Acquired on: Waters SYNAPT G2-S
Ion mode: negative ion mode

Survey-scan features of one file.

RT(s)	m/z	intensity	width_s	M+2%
195	178.985	3.1e2	13	-
195	427.107	3.0e2	7	-
196	269.045	4.2e3	6	-
196	271.155	3.2e3	4	-
196	508.223	2.2e3	7	-
196	385.150	2.2e3	4	-
196	463.090	2.1e3	4	-
196	245.093	1.7e3	4	-
196	543.046	1.7e3	6	-
196	193.035	1.0e3	7	-
196	186.114	7.1e2	8	-
196	451.159	7.0e2	3	-
196	311.151	5.2e2	10	-
196	392.138	4.4e2	8	-
196	391.198	3.3e2	6	-
196	541.030	3.1e2	18	-
197	433.115	5.5e3	5	-
197	443.063	4.7e3	5	-
197	113.024	4.1e3	6	-
197	435.224	2.4e3	5	-
197	467.061	2.2e3	6	-
197	267.030	2.0e3	5	-
197	371.096	1.3e3	7	-
197	389.182	1.2e3	7	-
197	346.134	1.1e3	19	-
197	333.155	9.2e2	6	-
197	301.165	6.0e2	7	-
197	335.171	5.6e2	4	-
197	367.174	5.3e2	6	-
197	339.054	4.6e2	12	-
197	284.150	3.6e2	7	-
197	124.048	3.3e2	17	-
197	415.197	3.2e2	13	-
198	238.073	1.6e3	6	-
198	255.124	6.2e2	9	-
198	188.010	5.2e2	22	-
198	107.050	5.2e2	20	-
198	419.156	4.9e2	6	-
198	379.177	4.5e2	19	-
198	427.161	3.8e2	19	-
198	246.017	2.9e2	23	-
200	359.135	5.6e3	5	-
200	258.135	3.2e3	6	-
200	418.209	1.5e3	11	-
200	407.193	8.8e2	8	-
200	399.130	7.0e2	11	-
200	395.134	6.2e2	5	-
200	174.956	6.0e2	12	-
200	639.149	3.7e2	12	-
200	257.013	3.0e2	23	-
200	300.144	3.0e2	5	-
201	322.097	5.4e3	3	-
201	419.098	4.2e3	5	-
201	477.105	2.7e3	5	-
201	223.109	2.0e3	5	-
201	273.171	1.6e3	6	-
201	607.132	1.1e3	12	-
201	419.229	9.8e2	6	-
201	362.164	9.1e2	9	-
201	267.124	8.9e2	6	-
201	425.182	7.8e2	7	-
201	525.147	6.8e2	9	-
201	429.215	6.7e2	8	-
201	441.082	6.7e2	5	-
201	665.281	5.5e2	6	-
202	497.071	4.7e3	3	-
202	383.134	1.7e3	5	-
202	224.092	1.5e3	4	-
202	737.210	1.5e3	7	-
202	356.991	1.4e3	5	-
202	597.131	1.2e3	8	-
202	447.224	9.3e2	7	-
202	336.966	8.9e2	4	-
202	240.979	4.9e2	6	-
202	545.166	4.2e2	8	-
202	481.098	4.0e2	6	-
203	237.040	5.2e3	5	-
203	466.113	4.7e3	4	-
203	461.110	3.3e3	5	7
203	575.145	2.7e3	4	-
203	248.093	2.3e3	4	-
203	115.003	1.2e3	4	-
203	246.078	7.7e2	4	-
203	381.062	6.3e2	4	-
203	429.212	5.8e2	26	-
203	231.124	5.7e2	4	-
203	372.165	5.3e2	5	-
203	397.151	3.8e2	10	-
204	113.024	3.9e3	4	-
204	175.024	3.4e3	4	-
204	461.073	2.1e3	5	-
204	326.031	1.9e3	4	-
204	201.113	1.8e3	5	-
204	274.069	1.6e3	5	-
204	306.007	1.6e3	4	-
204	451.128	1.5e3	3	-
204	131.050	8.5e2	4	-
204	310.077	7.6e2	3	-
204	525.160	7.0e2	6	-
204	330.155	6.6e2	4	-
204	189.003	5.1e2	6	-
204	119.050	5.0e2	7	-
204	383.013	3.5e2	7	-
204	525.220	3.3e2	5	-
204	404.201	3.1e2	14	-
205	435.223	2.4e3	6	-
205	505.137	1.8e3	4	-
205	459.093	1.6e3	4	-
205	331.140	1.5e3	4	-
205	271.155	1.3e3	4	-
205	388.180	1.0e3	8	-
205	441.177	9.8e2	7	-
205	654.285	8.2e2	6	-
205	604.244	6.9e2	3	-
205	645.217	6.7e2	4	-
205	402.996	4.9e2	28	-
205	478.081	4.6e2	5	-
205	378.084	4.5e2	7	-
205	309.100	4.0e2	32	-
205	519.115	3.0e2	10	-
206	219.070	1.7e3	8	-
206	321.155	1.7e3	4	-
206	185.082	1.6e3	9	-
206	301.166	1.2e3	4	-
206	237.112	8.1e2	4	-
206	137.097	7.8e2	4	-
206	449.202	6.6e2	7	-
206	502.019	5.9e2	6	-
206	269.139	5.7e2	19	-
206	463.162	4.6e2	6	-
206	322.132	3.0e2	16	-
207	347.171	4.4e3	7	-
207	628.242	1.8e3	8	-
207	264.124	8.2e2	5	-
207	317.196	7.4e2	5	-
207	431.099	6.0e2	3	-
207	517.161	5.9e2	7	-
207	174.956	5.0e2	16	-
207	387.000	4.7e2	37	-
207	277.003	3.8e2	7	-
207	229.018	3.2e2	33	-
208	247.155	3.7e3	6	-
208	186.113	1.7e3	5	-
208	244.082	1.6e3	5	-
208	377.197	1.4e3	10	-
208	200.093	7.7e2	5	-
208	282.135	6.9e2	6	-
208	241.144	3.6e2	6	-
208	227.130	3.4e2	14	-
208	215.129	3.0e2	16	-
209	377.146	3.5e3	5	-
209	533.167	2.4e3	5	-
209	407.099	1.9e3	6	-
209	319.140	1.9e3	5	-
209	265.144	1.8e3	5	-
209	489.105	1.6e3	5	-
209	313.072	1.1e3	5	-
209	463.128	5.5e2	7	-
209	318.138	3.1e2	9	-
211	507.153	5.0e3	7	7
211	606.260	3.9e3	7	10
211	141.092	3.8e3	5	-
211	455.191	3.7e3	7	-
211	547.078	3.0e3	4	-
211	218.049	2.2e3	9	-
211	668.167	9.6e2	4	-
211	813.372	9.2e2	6	-
211	487.127	7.4e2	7	-
211	327.109	7.0e2	6	-
211	471.164	6.2e2	5	-
211	254.141	5.8e2	10	-
211	285.170	5.4e2	10	-
211	160.040	5.3e2	9	-
211	390.182	4.2e2	8	-
211	549.033	3.8e2	8	-
211	501.180	3.6e2	7	-
212	201.113	5.4e3	6	-
212	363.166	4.5e3	6	-
212	751.378	2.2e3	6	-
212	508.224	1.9e3	7	-
212	491.120	1.3e3	5	-
212	365.088	8.5e2	5	-
212	467.061	7.2e2	4	-
212	142.087	6.0e2	6	-
212	248.096	5.3e2	12	-
212	261.134	4.7e2	7	-
212	171.067	4.2e2	4	-
212	337.999	4.0e2	10	-
212	308.119	3.4e2	11	-
213	835.304	2.0e3	4	-
213	389.145	5.5e2	9	-
213	857.287	5.4e2	3	-
213	244.155	3.9e2	5	-
213	419.193	3.8e2	7	-
213	431.156	2.9e2	6	-
214	371.081	2.6e3	5	-
214	217.144	6.5e2	4	-
214	332.117	5.8e2	4	-
214	197.082	5.3e2	9	-
214	589.026	5.2e2	4	-
214	270.051	3.8e2	5	-
215	242.140	4.2e3	4	-
215	567.044	4.1e3	5	-
215	917.178	3.6e3	4	-
215	321.155	2.6e3	7	-
215	380.175	1.9e3	6	-
215	385.094	1.6e3	4	-
215	485.050	1.5e3	5	-
215	666.152	1.1e3	4	-
215	309.146	1.1e3	4	-
215	531.047	1.0e3	4	-
215	450.104	9.8e2	4	-
215	583.015	9.6e2	4	-
215	651.158	9.0e2	4	-
215	688.134	7.8e2	4	-
215	547.018	7.6e2	6	-
215	625.143	6.7e2	13	-
215	165.019	6.2e2	4	-
215	258.134	5.8e2	4	-
215	381.160	3.7e2	17	-
216	404.176	6.5e2	11	-
216	392.183	5.2e2	6	-
216	704.097	2.9e2	4	-
217	273.171	2.2e3	6	-
217	413.146	2.1e3	5	-
217	489.068	1.3e3	5	-
217	417.214	8.0e2	7	-
217	231.124	6.2e2	7	-
217	461.110	5.6e2	4	-
217	439.163	4.5e2	15	-
217	648.236	3.4e2	4	-
218	359.135	2.6e3	4	7
218	371.172	1.3e3	4	-
218	497.096	6.4e2	4	-
218	577.121	5.0e2	20	-
219	210.077	5.2e3	6	-
219	193.035	2.5e3	5	-
219	348.149	1.4e3	13	-
219	399.128	1.1e3	7	-
219	271.156	9.4e2	6	-
219	137.024	8.3e2	5	-
219	461.073	4.8e2	5	-
219	441.178	4.3e2	6	-
219	253.036	3.5e2	6	-
219	415.102	3.3e2	8	-
220	184.098	4.0e3	5	-
220	336.074	1.8e3	5	-
220	252.087	6.3e2	8	-
220	194.082	6.3e2	12	-
220	345.119	5.0e2	24	-
222	449.109	2.9e3	5	-
222	240.124	2.4e3	8	-
222	445.078	1.9e3	6	-
222	345.156	1.6e3	9	-
222	383.012	6.3e2	15	-
222	198.113	6.2e2	5	-
222	547.079	6.1e2	4	-
222	227.165	4.7e2	5	-
222	422.151	4.1e2	8	-
223	515.088	4.9e3	6	-
223	485.107	2.7e3	5	-
223	175.097	2.6e3	4	-
223	636.178	2.5e3	5	-
223	241.087	2.5e3	3	-
223	501.073	1.3e3	5	-
223	873.202	1.2e3	3	-
223	658.159	1.1e3	3	-
223	805.329	1.0e3	5	-
223	435.225	8.0e2	7	-
223	297.171	5.9e2	10	-
223	244.998	4.0e2	7	-
223	214.109	3.3e2	9	-
224	269.045	3.2e3	7	-
224	241.108	4.8e2	6	-
224	441.085	4.4e2	19	-
224	121.029	4.3e2	6	-
224	299.150	4.1e2	13	-
224	559.147	2.9e2	13	-
225	622.195	1.8e3	3	-
225	399.166	1.4e3	5	-
225	272.055	1.3e3	3	-
225	660.150	1.0e3	3	-
225	267.124	8.4e2	5	-
225	172.076	7.5e2	13	-
225	179.035	5.7e2	8	-
225	334.025	5.5e2	6	-
225	449.205	4.9e2	8	-
225	349.166	3.4e2	31	-
226	365.019	2.6e3	35	12
226	344.117	1.5e3	11	-
226	311.148	1.2e3	3	-
226	319.141	9.4e2	5	-
226	331.140	8.2e2	4	-
226	252.034	8.1e2	17	-
226	477.106	7.8e2	5	-
226	234.972	5.3e2	8	-
226	266.107	5.2e2	9	-
226	232.976	4.9e2	9	-
226	421.160	3.7e2	9	-
226	213.113	3.1e2	8	-
226	283.119	3.1e2	6	-
227	658.180	3.9e3	4	-
227	545.057	3.6e3	5	-
227	303.992	3.3e3	5	-
227	336.149	2.7e3	8	-
227	307.134	2.6e3	6	-
227	212.002	2.1e3	21	-
227	409.141	2.1e3	4	-
227	674.151	2.0e3	5	-
227	551.073	2.0e3	4	-
227	287.056	1.9e3	4	-
227	462.053	1.8e3	4	-
227	327.109	1.8e3	4	-
227	258.992	1.5e3	6	-
227	879.219	1.4e3	3	-
227	668.134	1.2e3	4	-
227	463.059	9.2e2	4	-
227	695.177	7.1e2	28	-
227	395.139	6.8e2	6	-
227	895.192	6.3e2	4	-
227	415.199	6.3e2	5	-
227	131.049	6.2e2	4	-
227	654.169	5.9e2	4	-
227	339.990	5.7e2	4	-
227	179.072	5.2e2	3	-
227	443.191	5.2e2	8	-
227	351.094	4.8e2	4	-
227	301.057	4.7e2	28	-
227	385.151	4.3e2	5	-
227	379.012	4.2e2	22	-
227	259.028	4.1e2	24	-
227	429.176	3.9e2	4	-
227	363.075	2.9e2	33	-
228	271.062	4.3e3	6	-
228	383.172	2.7e3	4	-
228	567.044	1.5e3	4	-
228	469.076	7.8e2	5	-
228	171.102	6.5e2	4	-
228	323.060	4.5e2	13	-
228	495.123	4.2e2	4	-
228	305.019	3.4e2	8	-
229	379.213	3.7e3	4	-
229	547.147	2.2e3	4	-
229	346.133	7.9e2	16	-
229	271.117	7.4e2	4	-
229	227.129	5.1e2	6	-
230	865.220	2.5e3	5	-
230	269.139	1.3e3	5	-
230	229.109	4.5e2	6	-
231	113.024	4.9e3	6	-
231	439.102	4.7e3	6	-
231	242.140	3.9e3	5	-
231	241.087	3.4e3	5	-
231	485.107	3.2e3	6	-
231	873.204	3.1e3	5	-
231	517.045	2.6e3	5	-
231	553.041	1.7e3	10	17
231	636.176	1.4e3	5	-
231	399.109	1.3e3	5	-
231	501.075	1.1e3	6	-
231	888.158	1.0e3	5	-
231	355.119	8.0e2	5	-
231	121.030	6.9e2	5	-
231	107.050	4.8e2	36	-
231	119.050	4.7e2	9	-
231	157.014	4.2e2	7	-
231	103.003	3.5e2	16	-
231	648.234	3.1e2	6	-
231	361.136	2.9e2	11	-
233	851.241	5.2e3	6	-
233	243.124	1.6e3	5	-
233	501.071	1.3e3	8	-
233	455.077	8.6e2	6	-
233	257.082	8.4e2	4	-
233	549.256	7.5e2	4	-
233	873.228	5.6e2	6	-
233	519.049	5.1e2	7	-
233	651.004	4.8e2	5	-
233	819.309	4.5e2	5	-
233	657.021	4.1e2	6	-
233	475.080	3.1e2	5	-
233	559.049	3.0e2	9	-
234	321.155	5.6e3	5	-
234	256.155	4.0e3	6	-
234	447.131	3.1e3	4	-
234	245.139	2.2e3	6	-
234	801.300	1.8e3	5	-
234	405.176	1.3e3	6	-
234	553.064	7.9e2	5	-
234	359.172	6.5e2	5	-
234	532.083	6.3e2	5	-
234	694.248	4.5e2	4	-
235	401.182	3.4e3	7	-
235	380.175	3.3e3	17	-
235	193.035	2.8e3	5	-
235	387.203	2.5e3	4	-
235	186.113	2.5e3	4	-
235	359.134	6.1e2	6	-
235	451.157	5.3e2	4	-
236	374.089	2.2e3	5	-
